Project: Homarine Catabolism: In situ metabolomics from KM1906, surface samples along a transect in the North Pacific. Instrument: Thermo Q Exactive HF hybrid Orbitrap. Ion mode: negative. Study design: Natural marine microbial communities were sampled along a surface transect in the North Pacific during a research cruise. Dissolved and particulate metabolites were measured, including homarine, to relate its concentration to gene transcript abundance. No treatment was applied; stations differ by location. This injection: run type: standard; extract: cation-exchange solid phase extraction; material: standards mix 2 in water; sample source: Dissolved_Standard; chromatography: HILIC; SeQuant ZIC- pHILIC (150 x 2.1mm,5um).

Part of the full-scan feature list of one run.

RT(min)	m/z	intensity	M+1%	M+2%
7.01	117.018	5.6e5	-	-
7.04	100.970	1.6e6	-	-
7.04	61.017	1.2e6	-	-
7.04	101.076	1.0e6	-	-
7.04	211.912	6.2e5	-	-
7.04	61.018	6.1e5	-	-
7.04	212.235	3.8e5	-	-
7.05	110.035	4.1e5	-	-
7.08	166.054	1.4e6	-	-
7.16	154.946	7.4e5	-	-
7.34	95.979	4.9e5	-	-
7.34	157.015	4.8e5	-	-
7.42	106.040	1.2e6	-	-
7.42	83.024	3.9e5	-	-
7.44	329.049	4.3e5	-	-
7.45	76.969	8.7e5	-	-
7.48	328.045	4.3e6	-	-
7.50	194.905	6.8e5	-	-
7.53	61.017	5.6e5	-	-
7.53	211.912	3.9e5	-	-
7.58	61.987	3.1e6	-	-
7.58	214.081	5.5e5	14	-
7.62	172.007	1.6e6	9	-
7.62	61.001	4.0e5	-	-
7.64	93.033	5.7e5	-	-
7.67	124.990	1.9e7	3	1
7.70	298.957	6.6e5	-	-
7.70	272.972	4.3e5	-	-
7.71	126.986	8.9e5	-	-
7.74	106.040	3.4e6	4	-
7.74	93.033	1.1e6	9	-
7.74	107.035	7.4e5	-	-
7.74	132.056	6.6e5	-	-
7.74	109.040	5.5e5	-	-
7.74	91.029	3.7e5	-	-
7.76	135.030	4.5e5	-	-
7.77	137.023	3.0e6	8	-
7.77	61.017	6.7e5	-	-
7.82	85.028	1.3e6	6	-
7.82	418.103	4.6e5	-	-
7.83	267.074	3.2e6	13	-
7.83	61.017	6.4e5	-	-
7.85	211.912	4.0e5	-	-
7.87	103.039	3.8e7	4	-
7.87	106.040	1.8e6	-	-
7.91	61.987	1.9e6	-	-
7.96	83.024	5.1e5	-	-
7.96	109.040	4.7e5	-	-
7.96	107.035	4.5e5	-	-
7.97	292.104	2.8e6	13	-
8.03	61.987	3.1e6	-	-
8.11	89.023	6.6e5	-	-
8.13	156.012	1.4e7	6	4
8.13	80.964	1.5e6	-	-
8.13	210.059	7.9e5	-	-
8.13	107.035	4.7e5	-	-
8.14	214.080	7.5e5	11	-
8.14	141.000	5.1e5	-	-
8.14	211.912	4.9e5	-	-
8.16	83.024	4.5e5	-	-
8.16	61.017	4.4e5	-	-
8.16	109.040	4.3e5	-	-
8.17	106.040	1.5e6	-	-
8.17	116.927	1.3e6	-	-
8.29	242.078	3.6e6	9	-
8.31	283.078	8.4e5	10	-
8.31	264.060	3.6e5	-	-
8.35	107.035	4.4e5	-	-
8.37	61.987	2.0e6	-	-
8.40	212.235	3.6e5	-	-
8.41	61.017	6.9e5	-	-
8.44	106.040	1.6e6	-	-
8.46	150.041	1.2e6	-	-
8.46	83.024	4.2e5	-	-
8.46	109.040	3.8e5	-	-
8.49	80.964	1.2e6	-	-
8.49	103.039	1.1e6	-	-
8.55	80.916	2.7e6	-	-
8.55	78.918	2.2e6	-	-
8.55	300.009	1.3e6	-	-
8.55	142.916	4.1e5	-	-
8.55	140.918	3.9e5	-	-
8.56	137.035	5.4e6	7	-
8.56	61.987	2.1e6	-	-
8.59	93.045	3.2e6	6	-
8.62	106.040	1.6e6	-	-
8.70	71.013	6.2e5	-	-
8.79	146.081	9.2e5	-	-
8.79	61.017	5.6e5	-	-
8.79	359.113	3.6e5	-	-
8.80	61.017	3.6e5	-	-
8.82	138.022	5.0e6	4	5
8.91	106.040	1.9e6	-	-
8.91	107.035	4.2e5	-	-
8.91	109.040	3.8e5	-	-
8.92	376.092	7.3e5	14	-
8.94	155.001	1.9e7	3	-
8.94	61.017	7.2e5	-	-
8.98	156.997	7.8e5	-	-
8.98	83.024	5.4e5	-	-
